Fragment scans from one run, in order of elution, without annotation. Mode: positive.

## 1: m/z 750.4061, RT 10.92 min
strong (>30%): 709.3796 710.3807 711.3794
medium (5-30%): 565.3406 691.4872 712.3813
weak (<5%): 255.2158 327.0770 453.2164 566.3465 579.3597 580.3606 593.3861 607.3950 653.3122 692.4836 693.3394 693.4949 710.4734 713.3757 733.5308 734.5520

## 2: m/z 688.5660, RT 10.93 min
strong (>30%): 327.0757 384.3254 439.2014 453.2275 565.3447 579.3610
medium (5-30%): 175.1705 186.0491 251.2632 259.2451 311.3094 385.3232 388.1335 417.0255 434.3011 440.1983 517.3527 546.9506 566.3398 575.4996 589.5161 633.4515 633.4991 684.4474 685.4031 685.6497 685.8086 686.4322

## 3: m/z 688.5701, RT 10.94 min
strong (>30%): 259.2444 310.3008 384.3239 453.2203 565.3434 579.3627 688.5718
medium (5-30%): 183.0897 257.2262 276.2286 308.1223 327.0795 328.0826 382.3196 385.3239 386.3538 390.3839 431.3210 439.1991 440.2091 454.2216 551.3288 551.5008 565.6342 566.3546 567.3605 580.3516 686.1555

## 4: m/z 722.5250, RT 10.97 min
strong (>30%): 579.3599 705.4980 706.4994
medium (5-30%): 223.1978 256.0579 269.2322 269.2457 313.2872 373.1706 403.2664 409.3781 453.2132 552.4999 557.4134 566.3487 580.3655 581.4199 582.3917 593.3859 607.3752 702.0087 703.4773 703.6461 704.4808 707.5033 719.5747 720.5663 720.6094

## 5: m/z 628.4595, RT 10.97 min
strong (>30%): 265.1862 285.0075 355.0696 362.3396 363.3452
medium (5-30%): 189.0323 223.0638 224.0659 226.0552 266.2014 280.2722 281.0555 281.2684 287.0057 299.0568 300.0676 311.3209 350.3344 356.0720 358.0575 363.3802 396.3225 403.4303 460.3890 543.9333 571.4895 607.9799 626.5966

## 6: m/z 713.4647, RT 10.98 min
strong (>30%): 713.4668
medium (5-30%): 187.0738 305.1569 309.2802 524.4824 581.3699 692.4815 693.4950 695.4916 709.3636 710.5680 711.5494
weak (<5%): 193.1183 225.0921 265.1218 265.2501 281.2659 319.1740 353.2292 424.9689 433.3143 440.2060 534.3852 561.3680 634.5721 697.4818 710.6498 711.8629

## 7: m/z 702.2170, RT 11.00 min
strong (>30%): 223.0637 285.0176 327.0732 355.0685 448.2396 453.2251 577.3497 579.3636 700.5533
medium (5-30%): 168.9982 187.1536 217.1793 237.0786 259.2451 292.1227 299.0625 301.0604 303.0221 343.0162 356.0627 357.0561 359.0221 391.3321 452.2042 454.1992 532.3997 580.3698 688.5580

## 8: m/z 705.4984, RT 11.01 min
strong (>30%): 453.2178 565.3419 579.3620 580.3599 691.4814 705.4918
medium (5-30%): 173.1288 197.1362 223.0722 280.2629 287.0261 299.0584 310.3227 327.0848 355.0636 357.0591 359.0297 360.0374 384.3510 430.2186 431.2215 439.1997 448.2362 449.2283 454.2202 565.3878 566.3602 692.4788

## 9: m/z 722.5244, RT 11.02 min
strong (>30%): 579.3604 705.5037 706.5010
medium (5-30%): 453.2110 577.3368 580.3620 581.3586 581.3904 607.3833 705.5851 707.5162
weak (<5%): 192.9923 251.0462 327.0816 339.3064 437.0180 454.2249 455.2179 537.4778 537.5217 566.3413 593.3806 595.3734 703.5032 703.6355 704.4936 706.0334 719.5408

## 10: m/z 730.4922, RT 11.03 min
strong (>30%): 448.2462 727.4844 728.4796
medium (5-30%): 193.1696 195.0023 275.1427 280.2605 282.2639 290.1635 292.2915 308.2954 319.1621 327.0792 338.1874 426.4297 449.2239 466.2779 467.2212 474.3000 564.5077 577.5168 593.3687 621.4888
weak (<5%): 305.1954 322.2311 559.4650 661.4167 672.6913

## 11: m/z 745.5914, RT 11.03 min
strong (>30%): 745.5917
medium (5-30%): 190.1635 279.0762 325.2860 411.2648 603.4533 709.3895
weak (<5%): 249.1591 297.2887 301.2490 303.1200 305.0941 310.2715 313.3329 314.2738 433.2279 460.3666 472.9654 488.2096 508.3377 553.3024 604.5132 686.0528 687.4167 710.3395 730.5483 742.5831 743.5001

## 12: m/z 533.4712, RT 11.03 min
strong (>30%): 533.4636
medium (5-30%): 191.1824 217.1650 227.1306 253.1265 265.2523 266.2684 277.2952 280.2751 281.2869 282.2731 299.0626 306.1783 326.9631 341.2003 343.3290 351.2667 357.3525 371.7408 405.1816 413.4818 454.1912 454.3386 471.9822 483.5096 504.5471 530.5334 531.4556

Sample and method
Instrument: maXis
Method: C18 reversed phase, ESI, maXis Q-TOF
Run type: blank
Data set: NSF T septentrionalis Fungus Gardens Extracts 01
